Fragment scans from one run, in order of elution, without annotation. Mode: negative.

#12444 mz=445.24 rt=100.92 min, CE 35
'427.06': 81
'409.38': 38
'408.66': 30
'407.20': 33
'401.21': 85
'400.22': 35
'389.56': 70
'388.69': 100
'385.50': 26
'381.12': 26
'357.33': 50
'355.41': 45
'353.37': 47
'333.12': 30

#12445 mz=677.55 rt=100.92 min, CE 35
'677.50': 21
'662.03': 22
'661.18': 25
'659.82': 81
'659.05': 45
'641.81': 23
'641.21': 50
'633.17': 100
'631.56': 36
'615.68': 51
'612.95': 59
'603.31': 19
'593.14': 33
'577.25': 21

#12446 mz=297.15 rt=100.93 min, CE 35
'297.31': 2
'279.23': 42
'253.26': 100
'251.34': 4
'239.11': 1
'225.17': 2
'198.10': 2
'183.99': 2
'183.09': 14

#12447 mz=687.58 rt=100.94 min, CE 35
'687.44': 3
'669.53': 4
'659.65': 2
'651.72': 2
'643.26': 2
'641.75': 100
'630.37': 3
'629.65': 2
'617.32': 2
'601.63': 3
'599.18': 3
'459.31': 3
'433.55': 4
'297.22': 3

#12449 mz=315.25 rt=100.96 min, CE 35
'300.44': 1
'297.24': 71
'281.37': 1
'279.08': 1
'271.07': 2
'253.27': 100

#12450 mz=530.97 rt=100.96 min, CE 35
'515.65': 10
'513.49': 37
'512.57': 13
'495.93': 9
'494.07': 9
'487.34': 8
'440.98': 8
'381.07': 40
'331.12': 68
'281.12': 100
'269.09': 49
'219.02': 16
'169.09': 15
'165.11': 7

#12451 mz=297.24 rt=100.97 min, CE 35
'297.19': 2
'279.31': 38
'253.24': 100
'251.36': 3
'225.25': 2
'198.02': 2
'183.94': 3
'182.96': 12

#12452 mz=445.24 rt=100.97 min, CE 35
'427.26': 51
'426.49': 32
'413.39': 16
'409.39': 23
'408.72': 16
'400.73': 19
'398.99': 36
'390.44': 59
'389.31': 51
'388.42': 100
'387.27': 14
'381.15': 25
'353.35': 27
'341.43': 15

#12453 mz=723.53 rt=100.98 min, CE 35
'706.23': 16
'705.49': 48
'704.84': 62
'679.57': 30
'662.87': 13
'661.75': 12
'607.26': 14
'603.36': 19
'387.48': 76
'381.10': 15
'339.34': 21
'315.16': 30
'297.34': 100
'253.35': 24

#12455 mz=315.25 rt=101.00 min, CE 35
'297.28': 70
'271.13': 3
'269.18': 1
'255.33': 1
'253.34': 100

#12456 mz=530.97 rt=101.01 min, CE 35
'513.39': 17
'512.36': 17
'496.14': 9
'495.39': 16
'494.31': 11
'486.89': 13
'477.27': 13
'475.09': 10
'381.10': 52
'331.01': 100
'281.07': 100
'269.09': 28
'218.91': 18
'169.01': 13

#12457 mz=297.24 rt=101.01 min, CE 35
'297.30': 1
'279.32': 39
'253.28': 100
'251.31': 3
'233.29': 1
'225.28': 2
'184.04': 2
'182.99': 12

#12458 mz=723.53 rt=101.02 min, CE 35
'705.74': 52
'704.59': 44
'687.68': 13
'687.00': 44
'678.98': 23
'663.64': 23
'651.87': 13
'633.33': 24
'464.26': 15
'387.36': 100
'315.09': 61
'311.30': 14
'297.39': 94
'253.43': 40

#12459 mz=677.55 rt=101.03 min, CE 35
'660.05': 23
'659.00': 42
'641.42': 36
'639.35': 12
'633.57': 50
'623.28': 19
'615.73': 54
'613.24': 100
'593.03': 45
'587.76': 20
'579.52': 14
'431.34': 12
'418.50': 15
'280.91': 13

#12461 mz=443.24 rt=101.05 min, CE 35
'425.39': 18
'424.53': 34
'415.55': 13
'407.27': 9
'398.68': 12
'389.45': 29
'388.40': 18
'387.34': 100
'381.47': 9
'353.39': 37
'339.42': 10
'337.51': 13
'335.27': 25
'241.24': 11

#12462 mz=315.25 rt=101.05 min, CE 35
'297.24': 75
'271.20': 3
'270.26': 1
'268.73': 1
'255.30': 2
'253.29': 100

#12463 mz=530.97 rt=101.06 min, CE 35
'513.52': 20
'512.41': 11
'496.35': 16
'494.37': 13
'487.29': 13
'486.49': 14
'477.29': 9
'381.08': 36
'331.08': 100
'316.03': 7
'281.07': 90
'268.97': 17
'218.89': 19
'168.98': 20

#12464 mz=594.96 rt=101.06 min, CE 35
'577.43': 2
'541.28': 2
'532.64': 1
'531.11': 100

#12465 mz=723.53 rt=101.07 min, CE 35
'705.75': 64
'705.13': 18
'687.49': 34
'679.79': 17
'678.96': 14
'665.46': 12
'649.63': 15
'635.47': 12
'403.42': 21
'387.45': 33
'341.11': 21
'339.34': 19
'297.33': 100
'253.21': 17

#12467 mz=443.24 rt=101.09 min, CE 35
'425.26': 40
'424.29': 9
'407.17': 16
'399.29': 11
'396.95': 9
'389.36': 21
'388.51': 21
'387.43': 100
'355.18': 7
'353.33': 28
'339.34': 8
'337.30': 13
'335.31': 7
'331.25': 8

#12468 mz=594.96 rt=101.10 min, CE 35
'577.54': 4
'576.48': 2
'558.50': 1
'550.51': 2
'541.44': 2
'531.03': 100

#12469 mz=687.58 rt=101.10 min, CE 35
'669.72': 4
'669.07': 3
'643.77': 2
'641.72': 100
'625.97': 2
'619.54': 2
'607.30': 4
'590.97': 2
'585.36': 2
'507.21': 2
'405.16': 2
'339.40': 2
'295.28': 2
'279.09': 2

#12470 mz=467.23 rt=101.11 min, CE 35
'452.42': 1
'451.32': 4
'450.40': 27
'449.37': 100
'448.66': 13
'431.32': 1
'423.40': 2
'421.19': 2
'409.27': 1
'405.44': 2
'213.07': 1

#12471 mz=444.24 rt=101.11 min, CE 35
'427.39': 8
'426.33': 8
'425.43': 26
'402.35': 10
'399.28': 24
'398.39': 10
'389.41': 63
'388.41': 42
'387.46': 100
'383.44': 8
'381.44': 7
'371.46': 12
'353.40': 8
'178.99': 11

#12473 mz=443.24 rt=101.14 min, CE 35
'425.27': 24
'407.18': 22
'401.71': 8
'399.33': 21
'389.42': 22
'388.44': 11
'387.36': 100
'363.59': 9
'355.32': 9
'353.25': 23
'335.23': 10
'293.05': 10
'277.35': 8
'163.04': 8

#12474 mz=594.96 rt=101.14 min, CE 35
'578.44': 1
'577.51': 2
'576.56': 2
'550.33': 2
'548.99': 1
'541.19': 2
'531.05': 100

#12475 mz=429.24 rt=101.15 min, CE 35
'412.05': 12
'411.27': 58
'393.16': 19
'385.35': 10
'383.35': 11
'371.39': 15
'369.18': 17
'357.45': 26
'341.36': 82
'340.74': 20
'339.35': 100
'325.47': 15
'263.47': 15
'225.34': 11

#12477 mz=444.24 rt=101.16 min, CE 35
'426.34': 24
'425.28': 20
'408.33': 14
'400.40': 13
'399.29': 15
'398.50': 10
'397.40': 9
'390.36': 12
'389.46': 29
'388.48': 35
'387.44': 100
'372.41': 7
'355.39': 7
'353.40': 10

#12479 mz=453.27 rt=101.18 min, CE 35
'435.11': 5
'407.35': 100
'391.40': 1

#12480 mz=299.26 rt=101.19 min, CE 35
'284.16': 2
'283.18': 8
'281.34': 53
'280.35': 57
'279.30': 3
'263.23': 8
'255.33': 41
'254.29': 100
'253.21': 46
'237.24': 4
'227.27': 2
'225.33': 2
'185.06': 2
'184.25': 2

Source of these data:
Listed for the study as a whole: food metagenome, blank sample
Instrument: LTQ-FT (Thermo Fisher Scientific)
Run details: organism: food metagenome; food: Lactic acid bacteria beverages
Study: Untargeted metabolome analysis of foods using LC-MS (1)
